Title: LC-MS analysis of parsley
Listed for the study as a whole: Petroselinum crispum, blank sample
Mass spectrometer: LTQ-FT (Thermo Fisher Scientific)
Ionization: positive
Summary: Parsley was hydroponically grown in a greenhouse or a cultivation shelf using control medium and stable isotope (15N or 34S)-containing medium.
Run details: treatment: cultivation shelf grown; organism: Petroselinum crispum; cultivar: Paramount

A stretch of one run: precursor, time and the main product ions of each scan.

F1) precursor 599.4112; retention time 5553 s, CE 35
209.1998: 8
221.1710: 41
233.1866: 10
234.2170: 5
247.2296: 5
273.2692: 6
299.2242: 6
303.3254: 5
313.2620: 6
325.2906: 5
340.7714: 7
365.3651: 8
373.2678: 10
377.3088: 14
389.3481: 6
391.3248: 7
397.4906: 5
415.3600: 6
417.1567: 4
423.3616: 7
435.4634: 5
447.1975: 6
493.4890: 7
503.4548: 11
507.4507: 88
508.4272: 4
563.5056: 18
581.4490: 100

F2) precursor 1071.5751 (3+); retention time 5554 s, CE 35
496.2774: 33
585.7434: 26
624.4395: 31
708.4296: 45
710.3698: 49
722.2516: 31
738.1704: 64
770.4801: 40
790.4845: 38
798.7144: 40
816.6039: 35
835.4985: 39
845.0413: 45
857.6926: 28
885.7886: 29
902.6027: 38
909.8118: 52
965.7183: 40
1001.1780: 52
1054.9094: 40
1055.7567: 29
1092.5646: 58
1102.1685: 38
1216.3162: 68
1221.6890: 43
1505.9020: 42
1545.3075: 100
1621.4806: 42

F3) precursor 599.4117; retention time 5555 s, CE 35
183.0715: 8
185.1017: 4
195.2274: 4
207.1217: 5
209.2316: 3
221.1401: 22
223.1530: 6
233.1467: 7
251.2058: 5
255.0569: 4
261.2783: 3
280.8832: 3
309.1718: 4
351.3668: 4
365.3544: 6
379.4155: 6
391.2114: 8
403.4127: 4
415.4868: 4
423.3437: 6
427.4689: 4
507.3839: 78
517.4251: 4
520.2751: 3
525.5486: 6
553.3254: 3
563.4108: 14
581.5144: 100

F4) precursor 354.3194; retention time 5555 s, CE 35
204.2433: 3
295.2729: 11
313.2444: 100
331.1231: 53
336.3356: 23

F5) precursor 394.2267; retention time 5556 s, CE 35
278.2177: 40
296.1815: 100
348.2061: 4
375.7560: 3
376.4255: 9

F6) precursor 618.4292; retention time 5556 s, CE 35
196.0827: 12
221.2144: 24
225.1770: 11
259.8371: 8
307.0017: 15
313.3308: 8
340.1375: 12
368.3855: 19
383.3021: 19
385.3888: 7
398.4436: 12
414.2209: 11
437.4213: 8
516.3933: 9
520.5060: 16
525.6066: 15
526.5054: 16
527.1068: 9
530.5121: 8
562.4230: 16
567.8113: 11
569.2463: 12
572.3693: 30
582.4634: 63
585.7479: 8
590.2571: 13
599.5547: 23
600.4698: 100

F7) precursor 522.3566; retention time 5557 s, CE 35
183.9450: 56
185.0238: 8
504.4576: 84
505.4285: 100

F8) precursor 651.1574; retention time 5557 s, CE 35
271.0877: 100
403.1321: 4
433.1428: 4
475.1014: 4
501.2921: 4
519.1901: 65
565.2504: 5
632.4830: 2
633.4571: 4

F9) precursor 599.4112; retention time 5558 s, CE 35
185.0575: 4
211.2211: 5
221.2200: 24
231.1361: 5
233.2208: 9
241.1453: 6
247.2088: 7
261.2382: 10
281.3046: 7
285.1676: 6
299.1871: 6
311.2209: 5
349.1934: 7
361.3047: 5
364.4005: 6
407.2719: 6
413.1041: 8
415.3255: 5
417.1420: 4
419.3577: 5
423.2692: 8
431.2833: 10
441.5382: 11
507.4970: 100
525.5872: 5
539.5104: 4
563.3035: 14
581.5248: 94

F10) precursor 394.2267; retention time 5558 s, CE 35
278.1519: 26
296.1810: 100
348.3203: 5
375.7956: 2

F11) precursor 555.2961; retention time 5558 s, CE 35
247.1234: 3
335.0446: 2
343.1917: 3
376.2766: 5
381.3736: 6
385.2120: 100
389.3839: 2
403.4976: 2
479.8503: 3
486.6783: 3
493.2524: 5
505.0831: 3
509.5914: 2
510.6574: 3
519.2846: 2
523.3321: 5
536.5474: 10
537.4708: 14
538.4318: 2

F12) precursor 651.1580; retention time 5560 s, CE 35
271.1582: 100
403.1924: 3
433.0739: 6
475.3245: 2
519.1526: 66
565.2720: 7
633.3867: 2

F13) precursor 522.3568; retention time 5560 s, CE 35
184.0838: 36
185.0299: 6
504.4073: 52
505.4125: 100

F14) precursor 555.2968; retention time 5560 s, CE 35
205.1335: 3
259.1514: 3
281.0753: 3
303.2032: 4
327.1562: 4
343.3397: 2
355.1157: 2
356.2311: 4
365.2814: 2
385.2100: 100
403.1583: 5
409.3344: 3
437.2305: 5
451.4625: 3
469.3599: 4
481.0371: 3
487.3461: 2
506.3328: 5
509.2298: 3
516.7549: 3
519.0089: 3
523.2882: 7
536.4355: 26
537.4207: 20

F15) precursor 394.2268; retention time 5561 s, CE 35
153.1144: 3
278.2059: 34
296.1153: 100
347.7144: 3
348.4051: 4
376.2997: 5

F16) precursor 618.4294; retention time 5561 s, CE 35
207.1324: 13
209.0655: 15
215.0109: 8
221.0788: 21
239.2924: 10
255.2847: 11
280.1518: 8
285.3154: 23
299.2517: 8
311.2117: 11
327.3906: 18
374.3658: 15
401.3398: 14
411.1245: 9
423.8958: 12
432.1536: 9
482.4996: 14
508.5306: 16
517.1801: 16
525.5075: 10
526.4079: 14
546.4377: 9
564.5862: 8
572.3863: 25
574.5013: 11
582.4714: 98
586.4836: 11
600.3791: 100

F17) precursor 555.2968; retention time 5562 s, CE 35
365.3992: 4
383.1828: 4
385.2495: 100
389.3823: 2
405.4237: 2
422.6636: 3
439.3201: 3
455.3062: 2
465.3228: 3
484.4943: 2
495.0875: 4
505.2681: 3
509.0684: 4
516.8716: 3
522.5286: 3
536.5444: 5
537.3408: 16

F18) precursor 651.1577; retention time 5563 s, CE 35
271.1363: 100
403.1998: 2
433.1923: 7
475.1396: 5
519.2241: 64
565.1428: 7
632.4916: 5
633.5466: 3

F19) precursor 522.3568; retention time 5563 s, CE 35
183.9586: 52
185.0907: 8
270.3378: 3
504.4732: 100
505.3975: 92
506.0526: 3

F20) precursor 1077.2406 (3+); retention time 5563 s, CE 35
305.3016: 28
825.9738: 43
889.1376: 31
916.8855: 34
961.4218: 46
1049.0505: 45
1050.1901: 40
1059.0946: 61
1059.8452: 100
1268.4398: 43

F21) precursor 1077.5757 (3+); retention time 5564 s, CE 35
369.4543: 45
382.9139: 36
477.8500: 53
556.3186: 33
588.1413: 36
749.7771: 45
763.5034: 33
787.8787: 88
998.5688: 100
999.6604: 57
1003.2358: 74
1014.6042: 45
1021.3479: 84
1027.3489: 86
1032.6893: 45
1047.3480: 98
1058.4202: 48
1215.9572: 88
1220.3666: 77
1227.8510: 51
1231.6045: 49
1255.8843: 74
1299.1532: 33
1363.5265: 42
1399.2560: 90
1461.8833: 42
1722.9552: 51
1945.3582: 45

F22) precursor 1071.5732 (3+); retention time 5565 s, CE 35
368.8284: 29
496.1357: 50
635.7887: 54
703.3362: 65
793.6655: 99
826.0269: 64
848.9805: 64
901.4323: 50
908.6127: 33
954.0486: 26
955.4370: 29
960.3024: 100
1013.8751: 50
1033.0320: 79
1053.7083: 40
1056.1951: 36
1144.3191: 40
1544.9578: 29

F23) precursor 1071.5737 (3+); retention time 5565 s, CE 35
675.5863: 12
685.1882: 12
702.9562: 11
774.3881: 11
875.6521: 10
925.1936: 12
934.3949: 28
950.2999: 12
954.2490: 10
999.5834: 100
1030.8738: 18
1031.5404: 37
1056.0952: 17
1091.5906: 20
1128.1018: 14
1215.3267: 33
1220.2675: 40
1221.0695: 15
1246.7771: 13
1255.6409: 33
1321.5394: 13
1346.3809: 50
1355.4690: 41
1405.0187: 10
1445.4542: 38
1469.4286: 10
1669.3563: 12
1693.5802: 10

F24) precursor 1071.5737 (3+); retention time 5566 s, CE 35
432.6794: 37
489.4374: 34
675.6188: 58
769.8158: 32
774.3625: 48
908.3827: 53
909.3381: 34
934.5837: 59
1000.0323: 70
1002.9091: 32
1028.1230: 31
1031.3904: 56
1032.2671: 78
1056.6938: 62
1091.6624: 65
1102.4735: 60
1127.7156: 26
1215.3903: 100
1220.5946: 26
1255.6953: 27
1346.3561: 84
1347.4955: 51
1356.3499: 35
1358.6620: 33
1405.5610: 76
1406.1748: 37
1469.7152: 47
1544.9037: 44

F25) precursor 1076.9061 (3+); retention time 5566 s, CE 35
489.3399: 39
636.6159: 27
675.5392: 36
694.0857: 23
774.6192: 20
792.3255: 16
915.9187: 16
934.1875: 72
947.0128: 22
977.0742: 27
989.5623: 30
999.7094: 48
1027.4653: 16
1033.5571: 16
1047.3568: 21
1058.5948: 25
1079.5295: 25
1215.4911: 20
1231.2682: 63
1255.7655: 100
1361.9722: 97
1362.6279: 43
1370.9545: 20
1433.8942: 25
1477.1498: 55
1560.1305: 26
1591.9457: 29
1665.5930: 22

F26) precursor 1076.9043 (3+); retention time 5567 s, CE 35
317.0963: 27
573.2269: 43
677.3347: 30
696.1581: 39
780.4328: 63
875.6697: 87
908.4833: 30
910.6465: 33
918.4886: 30
937.1528: 33
942.8672: 68
944.6233: 49
949.3326: 33
982.8687: 26
1047.3567: 81
1058.4941: 100
1091.6082: 30
1169.0623: 27
1219.9888: 37
1277.4132: 33
1476.1466: 97
1477.3795: 26
1637.6754: 42
1690.1285: 42

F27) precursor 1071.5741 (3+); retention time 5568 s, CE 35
687.7401: 20
693.2418: 13
748.5842: 14
761.5200: 23
835.0691: 31
859.5038: 23
925.0905: 23
934.3031: 35
946.1698: 15
960.7222: 18
998.7057: 15
999.5416: 79
1022.1328: 16
1031.0587: 38
1053.7642: 61
1091.6730: 39
1127.5894: 51
1215.3457: 16
1220.1346: 100
1234.6362: 20
1256.0115: 25
1346.2937: 89
1394.2322: 24
1405.2959: 25
1469.8765: 21
1544.5510: 32
1592.0717: 19
1691.8588: 18

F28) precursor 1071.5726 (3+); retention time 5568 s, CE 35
307.1317: 27
456.6678: 31
464.7281: 27
497.3393: 44
541.3624: 41
697.5544: 100
773.4764: 31
851.6177: 37
877.5995: 44
967.4697: 37
976.8413: 28
982.3406: 51
999.3176: 71
1013.2334: 65
1027.2294: 31
1031.7133: 70
1051.1565: 24
1063.8174: 49
1215.0444: 40
1255.2885: 54
1256.2218: 41

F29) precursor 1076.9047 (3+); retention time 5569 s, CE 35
519.3018: 57
675.5239: 26
696.1663: 17
702.1334: 16
828.7129: 17
884.7424: 19
917.6405: 38
958.4177: 21
979.7488: 36
999.3672: 48
1014.1060: 24
1016.3123: 44
1032.0537: 17
1047.3750: 100
1056.5142: 20
1059.4094: 48
1078.6194: 20
1122.7699: 39
1127.8699: 27
1220.1370: 39
1228.8802: 28
1355.7653: 55
1361.2927: 21
1362.2717: 54
1363.2433: 17
1461.3315: 15
1477.1688: 45
1524.8456: 21

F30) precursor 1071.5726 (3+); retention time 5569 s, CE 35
489.5964: 18
685.1748: 19
772.3506: 16
774.3353: 58
846.3816: 17
885.1475: 17
925.1553: 21
934.6316: 15
980.2565: 15
1000.1127: 100
1031.4100: 57
1056.5518: 58
1091.7189: 51
1103.3287: 18
1127.7688: 22
1215.5176: 35
1220.7782: 51
1235.4414: 36
1256.0142: 26
1312.7014: 15
1346.4269: 32
1355.6984: 20
1363.1718: 18
1391.8622: 21
1445.3318: 18
1455.1614: 24
1469.5966: 43
1793.6771: 16

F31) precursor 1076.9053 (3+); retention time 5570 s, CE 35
711.7480: 29
774.4616: 46
783.6497: 34
834.7363: 26
915.5486: 23
963.6168: 41
978.0930: 34
985.3669: 68
991.6707: 18
1000.1903: 43
1030.8965: 40
1041.6516: 99
1048.5989: 32
1056.3958: 60
1058.9119: 100
1118.7263: 51
1298.6660: 23
1509.4774: 34
1560.4581: 65

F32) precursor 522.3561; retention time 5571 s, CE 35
184.0635: 32
504.4169: 100

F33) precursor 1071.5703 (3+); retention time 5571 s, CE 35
774.4767: 47
832.8145: 14
844.6923: 19
852.1049: 13
908.4923: 15
909.3860: 38
917.7386: 18
934.4071: 27
935.6172: 23
938.3392: 12
996.6240: 20
1017.1912: 17
1031.3022: 35
1053.6707: 19
1056.3492: 15
1057.2655: 12
1082.3816: 33
1102.5422: 23
1215.0154: 27
1220.2964: 100
1234.8628: 24
1271.7595: 16
1346.4143: 21
1347.3950: 28
1355.6760: 24
1356.3704: 31
1390.9133: 16
1445.4955: 23

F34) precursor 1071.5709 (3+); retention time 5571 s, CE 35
441.2159: 22
650.6283: 25
675.7190: 37
703.1930: 34
721.7204: 31
774.6013: 28
960.0918: 31
985.3940: 56
1029.6190: 40
1031.5698: 64
1055.6248: 37
1082.8367: 46
1102.6577: 34
1215.7433: 45
1220.1289: 100
1346.2069: 28
1408.8389: 49

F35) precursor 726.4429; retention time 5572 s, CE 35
348.2309: 14
395.3419: 16
401.3503: 19
403.4700: 12
419.4000: 15
426.7834: 10
433.4563: 13
441.1897: 11
443.5062: 17
482.4855: 16
483.2835: 9
511.5321: 65
522.1625: 12
529.4954: 100
533.4348: 9
542.5431: 11
547.2454: 24
561.4789: 17
562.2673: 11
587.2397: 10
627.3383: 45
655.3876: 9
672.5596: 15
677.0844: 17
690.7009: 23
699.3060: 10
707.7041: 49
708.5676: 74

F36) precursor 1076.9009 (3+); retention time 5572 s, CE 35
676.8311: 26
790.2841: 43
791.0993: 45
885.0825: 83
934.4224: 52
994.4208: 32
999.6106: 39
1000.2307: 100
1014.7556: 28
1047.3575: 88
1059.6404: 31
1118.5425: 42
1119.5187: 36
1127.5143: 90
1162.2251: 41
1211.8047: 36
1220.4417: 70
1221.1260: 27
1222.0662: 36
1231.4640: 45
1232.4614: 48
1290.3311: 28
1356.4882: 26
1362.5792: 47
1378.4200: 35
1396.4910: 38
1462.7737: 26
1477.8049: 44

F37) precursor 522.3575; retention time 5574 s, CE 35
184.0706: 33
504.4255: 100

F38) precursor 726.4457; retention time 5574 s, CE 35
419.2582: 40
443.3244: 23
462.1169: 23
463.4839: 30
465.5312: 19
503.8662: 25
511.4597: 77
513.4857: 26
524.2940: 19
529.4811: 89
546.7350: 42
547.7419: 99
579.5396: 30
581.3384: 19
589.7253: 31
617.7529: 21
627.6876: 62
634.6439: 29
637.7676: 24
647.8070: 26
655.4907: 20
673.2601: 59
680.1759: 70
681.3070: 30
691.0242: 73
707.7023: 37
708.4759: 100
711.2079: 22

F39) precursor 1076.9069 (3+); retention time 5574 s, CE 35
489.3604: 40
519.5606: 33
790.2094: 57
835.4208: 43
934.1436: 74
934.8218: 30
999.9651: 40
1026.5981: 32
1047.4797: 97
1048.4353: 52
1056.5825: 42
1057.2068: 33
1118.4379: 27
1219.8674: 82
1220.4741: 60
1231.3619: 49
1255.9958: 48
1277.8269: 38
1303.5552: 34
1313.2067: 31
1356.3317: 28
1362.1693: 54
1363.1825: 100
1405.8649: 66
1461.4913: 34
1462.4991: 54
1477.8363: 54
1549.9213: 40

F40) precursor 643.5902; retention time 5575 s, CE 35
271.2382: 8
297.9909: 8
309.2654: 9
317.3794: 13
329.2394: 13
330.1468: 11
368.3217: 14
379.1255: 9
395.0856: 9
407.3366: 9
447.5028: 9
471.2137: 12
472.5056: 10
473.4508: 15
509.2297: 23
518.2473: 10
526.1765: 10
534.5900: 14
542.9192: 14
573.2438: 14
579.8937: 15
590.2948: 9
597.2337: 34
598.3002: 8
600.4639: 8
603.9178: 9
607.5272: 35
625.4819: 100

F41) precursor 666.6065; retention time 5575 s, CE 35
220.9836: 18
231.2112: 11
236.0496: 10
300.3206: 9
309.3720: 17
400.1905: 24
401.2026: 10
438.1190: 9
439.0743: 18
463.5269: 18
491.2675: 9
493.1209: 28
512.5168: 10
513.4788: 10
514.4489: 12
523.5192: 18
539.4333: 8
548.3934: 9
575.6354: 12
589.3091: 10
615.4952: 10
625.1603: 11
628.4492: 20
630.6732: 18
633.7002: 9
635.2930: 13
636.5386: 14
648.6592: 100

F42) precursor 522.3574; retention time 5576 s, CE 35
184.0685: 29
504.4345: 100

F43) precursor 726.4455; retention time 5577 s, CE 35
230.2163: 15
448.3396: 11
461.5156: 23
475.0031: 21
488.3800: 18
499.4721: 15
511.4173: 37
525.0837: 34
529.4575: 81
546.6507: 11
547.4650: 13
553.7487: 10
559.9156: 15
560.7421: 14
591.4523: 13
608.3030: 18
623.6515: 14
641.3038: 12
652.6725: 10
656.1495: 17
673.6556: 20
687.8709: 21
689.4562: 20
696.3325: 14
707.4974: 100
708.1945: 70
709.1448: 28
710.3370: 10

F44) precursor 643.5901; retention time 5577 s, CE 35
226.9487: 5
245.2580: 13
327.2391: 5
357.9682: 3
359.4067: 4
362.3401: 6
371.8738: 4
397.3517: 5
441.0383: 6
446.6681: 6
458.0648: 5
465.2766: 7
467.0731: 5
471.4210: 14
475.6593: 14
517.4942: 5
525.7313: 4
583.7350: 4
585.9688: 7
596.9465: 12
605.2258: 6
607.6412: 8
612.1118: 6
615.8406: 19
625.4683: 100
626.3937: 8
627.2442: 6
633.8649: 15

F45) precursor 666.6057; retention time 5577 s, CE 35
261.2609: 23
390.1552: 25
398.0121: 46
415.2713: 21
417.0041: 37
453.7809: 23
454.4158: 30
459.8137: 51
494.2806: 26
495.5678: 25
511.6168: 23
520.4895: 23
521.7311: 32
530.1568: 41
546.9732: 23
574.1097: 23
582.4804: 39
583.6099: 27
590.7524: 26
603.2933: 23
606.1602: 23
623.3857: 69
626.3177: 34
631.2944: 60
643.8538: 35
648.2385: 100
649.5488: 56
659.1593: 46

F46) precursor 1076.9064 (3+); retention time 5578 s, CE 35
533.5635: 21
675.8180: 27
790.7053: 39
888.8054: 21
934.0404: 25
976.3572: 24
1000.0305: 71
1011.6570: 28
1027.5923: 33
1039.4329: 26
1047.1156: 42
1056.3425: 100
1057.2278: 42
1079.1367: 47
1092.4779: 55
1118.7483: 32
1211.6545: 26
1220.0682: 38
1221.3347: 20
1256.1340: 60
1274.6844: 26
1313.8885: 42
1362.2664: 56
1405.8414: 66
1462.5878: 22
1477.3225: 22
1480.7706: 39
1520.6451: 26

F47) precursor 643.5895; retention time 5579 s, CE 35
245.1423: 9
279.3229: 11
283.1241: 12
286.0540: 11
295.2672: 8
349.0499: 7
377.2536: 11
392.3396: 8
397.3834: 13
435.7215: 8
443.3872: 9
463.0388: 7
477.7387: 17
478.4951: 8
483.5029: 8
506.4390: 12
530.5679: 10
531.5268: 7
551.6205: 7
558.4280: 9
583.4927: 11
588.8641: 15
597.1857: 10
601.7638: 7
607.3475: 36
615.7087: 13
619.0687: 11
625.4934: 100

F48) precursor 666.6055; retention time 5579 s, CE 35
193.2266: 20
242.1679: 21
278.0717: 17
293.1404: 16
305.2818: 18
345.1254: 22
400.2017: 14
465.4197: 18
479.3592: 13
493.4457: 15
496.3427: 13
516.7313: 18
517.4748: 17
518.2429: 31
519.1868: 15
525.5114: 35
535.1047: 13
595.6626: 21
600.4130: 21
605.7450: 13
606.5650: 14
608.7530: 13
613.5696: 17
617.7009: 18
620.9307: 20
624.9677: 18
631.2530: 18
648.3081: 100

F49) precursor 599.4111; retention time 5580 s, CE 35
183.1352: 4
203.1158: 5
207.1218: 4
211.1432: 4
221.1731: 35
233.1923: 8
235.2589: 5
277.2343: 7
293.2734: 6
313.1686: 4
321.1193: 8
365.3905: 5
373.3812: 6
377.4070: 11
391.3251: 9
413.2433: 5
419.4297: 4
441.4288: 12
457.2910: 4
463.0180: 5
493.4622: 7
507.4582: 88
525.5688: 5
532.1277: 6
537.2477: 5
543.5613: 7
580.8347: 5
581.5150: 100

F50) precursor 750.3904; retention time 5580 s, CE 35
570.3956: 21
588.4338: 100
731.4877: 3

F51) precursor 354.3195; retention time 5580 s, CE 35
129.0196: 2
256.2399: 2
295.2496: 11
312.7224: 14
313.3746: 100
331.0694: 55
336.3017: 19
